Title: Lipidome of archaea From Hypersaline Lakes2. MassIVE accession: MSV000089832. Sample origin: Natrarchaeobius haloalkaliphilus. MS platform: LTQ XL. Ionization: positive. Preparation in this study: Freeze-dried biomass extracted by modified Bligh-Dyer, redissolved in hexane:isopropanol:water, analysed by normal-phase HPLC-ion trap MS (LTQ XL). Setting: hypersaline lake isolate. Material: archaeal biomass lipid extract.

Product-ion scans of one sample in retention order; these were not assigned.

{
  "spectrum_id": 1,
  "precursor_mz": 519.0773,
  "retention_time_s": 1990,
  "mz": [133.1543,177.1320,199.1716,221.2333,243.1789,251.7591,265.2065,273.7115,287.1678,295.9359,309.2069,333.8648,353.3468,355.9278,377.8993,384.2779,385.0558,392.9035,475.1282,497.1147,503.2474,510.3489],
  "i": [13,11,10,24,9,20,10,12,8,5,7,18,5,17,13,86,37,100,12,12,11,7]
}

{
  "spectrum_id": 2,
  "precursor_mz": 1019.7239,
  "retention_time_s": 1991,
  "mz": [221.2469,265.2427,309.2520,353.3647,385.2744,397.3205,428.8339,441.2455,485.3662,529.4060,573.6333,617.4423,623.6078,661.4819,679.4678,767.5032,768.4890,799.6475,931.7061,932.7664,975.6465,976.7747],
  "i": [37,37,70,58,100,26,17,36,30,33,38,40,19,17,19,48,24,29,52,26,63,42]
}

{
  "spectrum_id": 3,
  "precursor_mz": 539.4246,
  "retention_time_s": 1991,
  "mz": [133.0725,161.0870,177.1156,221.2753,257.2137,258.3026,265.1902,283.2858,301.2119,302.3246,309.3061,327.2886,353.2689,363.3908,371.3383,372.3703,407.4537,451.4142,452.5042,495.4857,496.4399,521.3162],
  "i": [40,5,34,20,46,6,22,6,43,7,10,7,11,4,100,14,6,36,11,26,6,5]
}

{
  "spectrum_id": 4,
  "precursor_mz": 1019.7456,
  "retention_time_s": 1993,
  "mz": [221.2578,265.1491,309.3728,311.2707,341.2906,353.2600,385.3950,397.3403,441.3172,485.2604,529.4094,573.4506,617.3211,623.4794,679.6018,711.5388,723.4700,737.4163,767.4229,887.7429,931.5768,975.7803],
  "i": [34,59,69,21,80,66,82,43,77,57,34,50,30,19,27,27,22,20,100,36,75,75]
}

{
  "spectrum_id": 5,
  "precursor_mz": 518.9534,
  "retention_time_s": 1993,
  "mz": [177.1171,199.2513,221.2659,243.2664,251.7462,265.1256,287.2392,309.2348,333.8556,341.2567,353.2852,355.9376,377.8134,384.4496,392.9275,475.2561,496.9136,503.4413,510.6084],
  "i": [12,14,24,14,20,7,5,5,12,12,5,17,10,100,83,7,7,14,11]
}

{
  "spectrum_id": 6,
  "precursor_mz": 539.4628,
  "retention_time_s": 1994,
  "mz": [117.1421,133.1425,177.1018,213.2109,221.1952,257.2563,265.2784,283.2154,301.2061,302.3726,309.3138,327.2950,344.9846,353.3548,371.2711,372.2650,407.4240,451.4460,452.4947,495.3930,496.4760,521.3263],
  "i": [6,43,39,5,20,55,24,7,46,6,15,7,7,14,100,17,5,37,5,27,6,4]
}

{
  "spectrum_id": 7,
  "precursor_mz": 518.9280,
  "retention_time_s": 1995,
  "mz": [133.1226,177.1772,199.1742,221.2597,243.2917,252.2686,265.2180,273.7802,309.1836,333.7314,341.3318,355.9478,378.0080,384.4493,385.3639,392.8268,399.8167,475.0835,476.3582,496.9795,503.4077,510.4673],
  "i": [13,12,9,20,13,4,12,9,5,8,10,21,14,100,17,67,5,12,4,7,11,9]
}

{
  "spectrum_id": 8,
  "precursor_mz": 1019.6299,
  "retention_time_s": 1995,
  "mz": [223.2096,265.1388,309.2943,341.2950,353.3395,385.2457,397.3309,441.3926,485.5229,529.3404,573.4379,617.5180,623.8541,649.3701,661.5296,667.5719,711.7109,767.5493,799.6605,887.5356,931.8079,975.5974],
  "i": [17,48,48,51,33,100,45,47,24,27,26,18,18,31,26,24,19,65,19,32,51,65]
}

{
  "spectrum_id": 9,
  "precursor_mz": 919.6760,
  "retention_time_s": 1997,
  "mz": [221.0631,265.1660,285.3292,309.2736,329.3728,353.1878,397.3391,441.2727,485.3553,549.2082,567.5829,573.4346,611.5032,635.3446,661.4435,723.5916,724.6884,787.6072,831.6352,832.5897,875.5825,876.7327],
  "i": [56,50,58,52,63,59,45,45,54,18,25,38,30,25,24,100,25,20,50,22,54,30]
}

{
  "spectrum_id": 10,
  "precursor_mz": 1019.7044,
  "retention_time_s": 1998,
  "mz": [221.2020,265.2372,309.2498,341.3299,342.3426,353.2923,385.3194,397.3036,429.2130,441.2944,485.4675,529.4272,573.5375,617.4747,661.3564,692.9982,737.2615,767.5366,887.8039,931.7400,975.7546,976.9003],
  "i": [36,53,42,100,22,55,92,78,27,64,47,49,59,39,39,21,28,65,40,83,86,39]
}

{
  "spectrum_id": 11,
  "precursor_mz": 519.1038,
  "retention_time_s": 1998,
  "mz": [177.1877,199.2560,207.8130,221.2521,265.2910,273.7888,287.1664,295.9652,333.7285,341.4065,353.3518,355.8225,377.9245,384.2292,385.0628,392.9526,399.8598,475.0941,476.2990,496.9182,503.4153,510.4986],
  "i": [10,12,14,27,12,11,5,6,12,13,5,19,19,92,40,100,5,9,6,14,19,10]
}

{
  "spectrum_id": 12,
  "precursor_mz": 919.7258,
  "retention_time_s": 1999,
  "mz": [221.0481,265.2636,285.3312,309.1974,329.3835,353.3501,397.3879,441.3624,485.4402,505.3055,529.4647,611.5781,617.3981,635.5298,655.5436,699.6447,723.4348,787.5460,831.6066,832.4427,875.7002,876.7748],
  "i": [29,74,75,65,100,71,46,63,48,29,46,29,23,31,22,32,92,24,68,21,71,35]
}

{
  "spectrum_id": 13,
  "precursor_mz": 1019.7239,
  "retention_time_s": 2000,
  "mz": [221.2448,265.2781,309.3469,341.3845,353.2617,385.3400,397.4281,441.3000,485.3417,529.3616,561.5677,573.2839,617.4881,649.3936,693.6193,749.4902,767.4954,768.5225,887.8249,931.6197,932.6144,975.7307],
  "i": [15,43,53,61,48,100,31,23,28,30,16,34,41,15,19,21,56,20,23,51,20,59]
}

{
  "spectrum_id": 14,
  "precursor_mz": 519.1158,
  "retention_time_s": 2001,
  "mz": [199.1992,221.1140,229.7574,243.2646,265.2848,273.8310,295.6766,309.2058,333.6794,340.1519,341.3403,355.8846,378.0381,384.4203,385.4649,392.9380,393.9134,475.1718,497.1550,503.4193,510.4427],
  "i": [12,18,14,15,9,11,8,5,6,4,12,16,17,100,11,92,4,11,7,11,6]
}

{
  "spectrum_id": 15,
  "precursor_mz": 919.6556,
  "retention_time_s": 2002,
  "mz": [265.2956,267.2647,309.1306,329.2559,353.3514,397.2884,441.1530,485.3755,529.4553,567.4732,573.4108,593.1955,617.5035,655.4719,661.3310,681.2735,723.5014,724.4077,831.6277,832.5793,875.5880,876.7863],
  "i": [63,23,74,100,70,59,72,48,49,38,36,22,25,30,41,21,96,40,58,30,70,22]
}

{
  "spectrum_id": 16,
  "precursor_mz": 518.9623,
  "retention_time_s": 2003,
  "mz": [133.1272,177.2008,199.2493,221.2299,243.2623,251.8121,265.0830,273.8702,333.7552,340.3175,341.3757,356.0240,377.9341,384.4523,385.4236,392.9359,475.2116,496.8841,503.4709,510.6011],
  "i": [13,11,9,22,13,12,9,11,10,7,11,19,17,100,14,85,8,7,13,13]
}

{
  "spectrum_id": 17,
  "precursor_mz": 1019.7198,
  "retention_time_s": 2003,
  "mz": [221.2168,265.2588,309.2328,341.3531,353.4061,355.2108,385.4056,397.3030,441.3054,485.4450,529.4228,573.5131,605.5026,617.3844,667.6635,737.4500,755.8348,767.3941,768.6390,931.7353,975.7595,976.8037],
  "i": [25,37,64,55,59,18,95,44,40,42,38,22,23,19,33,24,21,72,28,100,43,45]
}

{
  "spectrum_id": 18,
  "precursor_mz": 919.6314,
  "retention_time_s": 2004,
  "mz": [265.2723,267.2396,285.3137,286.2918,309.2760,329.3398,353.3865,397.2440,441.3577,485.2510,529.4665,549.3321,573.4527,611.6124,635.5575,723.6589,724.4451,783.0778,831.7502,832.6402,875.5399,876.6292],
  "i": [86,25,75,26,51,100,53,54,58,33,33,19,42,35,22,96,28,22,60,35,95,33]
}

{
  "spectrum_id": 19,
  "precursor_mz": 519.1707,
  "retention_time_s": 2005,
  "mz": [133.1775,177.0970,199.2079,243.3030,251.7906,265.1495,273.7473,333.8710,340.7154,353.3682,355.9824,378.0136,384.4161,385.3781,386.3842,392.7618,393.4533,475.1537,496.9458,497.5825,503.4858,510.6525],
  "i": [11,11,10,14,15,10,4,12,4,5,15,18,100,17,5,69,24,8,8,5,12,9]
}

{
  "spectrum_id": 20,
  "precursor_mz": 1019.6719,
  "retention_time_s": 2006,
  "mz": [265.3112,309.1417,353.3790,385.3055,397.2991,441.4024,485.3473,529.3604,561.4541,617.3861,623.6401,649.4072,661.5748,667.5461,679.5635,711.7007,737.5573,755.5102,767.5775,931.6592,975.7844,976.7085],
  "i": [44,48,30,100,40,54,50,32,18,23,26,20,21,19,21,22,16,22,59,41,39,20]
}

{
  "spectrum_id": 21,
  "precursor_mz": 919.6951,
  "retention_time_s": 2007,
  "mz": [221.2208,265.2126,285.3441,309.2541,311.3667,329.0956,353.3260,397.3785,441.2914,485.2976,529.3895,573.4576,593.4362,611.4367,637.2111,699.5906,723.5281,724.5829,743.6407,831.6535,832.6404,875.8508],
  "i": [30,46,73,60,21,72,62,48,44,40,57,19,18,25,20,33,100,31,20,56,18,41]
}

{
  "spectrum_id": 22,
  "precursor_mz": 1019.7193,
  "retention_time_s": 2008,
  "mz": [221.2504,265.2797,309.2792,341.3463,342.4129,353.3341,385.4147,397.3406,441.2980,485.4188,529.2728,573.4471,617.5482,661.5909,767.5479,768.5611,799.7662,887.8035,913.5725,931.6789,975.6113,976.7853],
  "i": [29,39,46,85,23,40,100,36,28,52,45,50,41,41,79,47,25,25,34,44,48,22]
}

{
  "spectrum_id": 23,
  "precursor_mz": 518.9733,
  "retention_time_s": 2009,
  "mz": [133.1615,177.2076,221.2347,243.2785,251.8131,265.1822,273.7880,295.7223,309.2029,333.8189,341.3218,353.2423,356.0111,377.8201,385.4373,392.9263,474.9081,496.8440,503.3900,510.6968],
  "i": [13,9,25,15,18,8,11,7,5,11,11,4,19,15,16,100,9,9,12,10]
}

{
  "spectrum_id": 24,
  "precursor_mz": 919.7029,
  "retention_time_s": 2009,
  "mz": [221.2251,265.2408,285.2545,309.3038,311.2643,329.2478,353.2858,373.1652,397.2935,441.1964,485.4217,505.3209,529.3609,530.7862,573.4467,617.3477,723.5455,813.6476,831.5887,832.6819,875.7221,901.5362],
  "i": [31,59,63,60,22,80,60,20,60,42,55,19,47,23,38,34,100,18,69,25,71,34]
}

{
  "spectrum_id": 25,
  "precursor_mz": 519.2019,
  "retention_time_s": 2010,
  "mz": [133.1365,177.1998,199.2510,221.1944,229.8093,243.2433,251.7755,265.2014,273.8851,309.2833,333.6779,355.7986,377.9860,385.3951,386.2288,392.9981,393.8878,399.9444,475.0938,497.0334,503.3822,510.2077],
  "i": [13,12,10,24,17,13,19,8,11,5,7,14,19,13,7,100,9,5,13,11,20,13]
}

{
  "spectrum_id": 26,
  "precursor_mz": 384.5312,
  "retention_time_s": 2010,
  "mz": [97.1001,111.1315,133.0867,177.2085,195.1249,199.1291,199.9387,221.2278,243.1134,243.7668,287.1187,297.3516,309.2153,318.2575,339.3841,340.3742,341.3825,353.2041],
  "i": [5,6,33,41,7,64,20,100,86,15,16,16,6,5,6,32,4,5]
}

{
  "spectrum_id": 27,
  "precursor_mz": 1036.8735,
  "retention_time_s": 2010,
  "mz": [309.3505,341.2923,385.3286,397.2779,767.5222,1017.6901,1019.1520,1019.8091,1020.7192],
  "i": [5,5,8,4,6,7,12,100,54]
}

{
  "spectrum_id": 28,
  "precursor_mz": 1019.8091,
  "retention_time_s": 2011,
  "mz": [265.3022,309.2722,341.3696,353.2603,385.2526,386.3568,397.4027,399.4334,441.2484,485.4235,529.3954,573.3630,617.3763,649.3618,661.4350,767.5295,768.5068,843.5377,931.7109,932.7573,975.7515,976.7615],
  "i": [66,68,56,46,92,27,58,27,61,52,38,36,67,21,28,100,26,29,65,30,75,25]
}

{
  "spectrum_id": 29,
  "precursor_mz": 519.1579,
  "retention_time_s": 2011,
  "mz": [133.0769,177.1796,199.2039,207.7669,221.1523,229.7767,243.1913,251.7931,265.2057,273.7523,295.7322,333.7052,341.4086,355.7511,377.9066,384.4648,385.4395,392.8938,474.8730,497.1667,503.3240,510.4310],
  "i": [11,9,8,9,14,15,14,19,9,7,7,9,11,14,16,100,14,85,7,7,14,7]
}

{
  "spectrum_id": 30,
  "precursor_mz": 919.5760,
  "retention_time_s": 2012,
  "mz": [221.2338,265.2132,285.3299,309.2930,329.2519,353.2730,397.1962,441.2438,485.2505,529.3574,567.5571,573.5263,611.5016,617.3693,699.5449,723.5469,724.6583,787.7502,831.5384,832.6768,875.7180,876.7454],
  "i": [20,35,54,47,100,33,29,28,34,38,23,19,16,30,17,71,21,16,52,20,33,25]
}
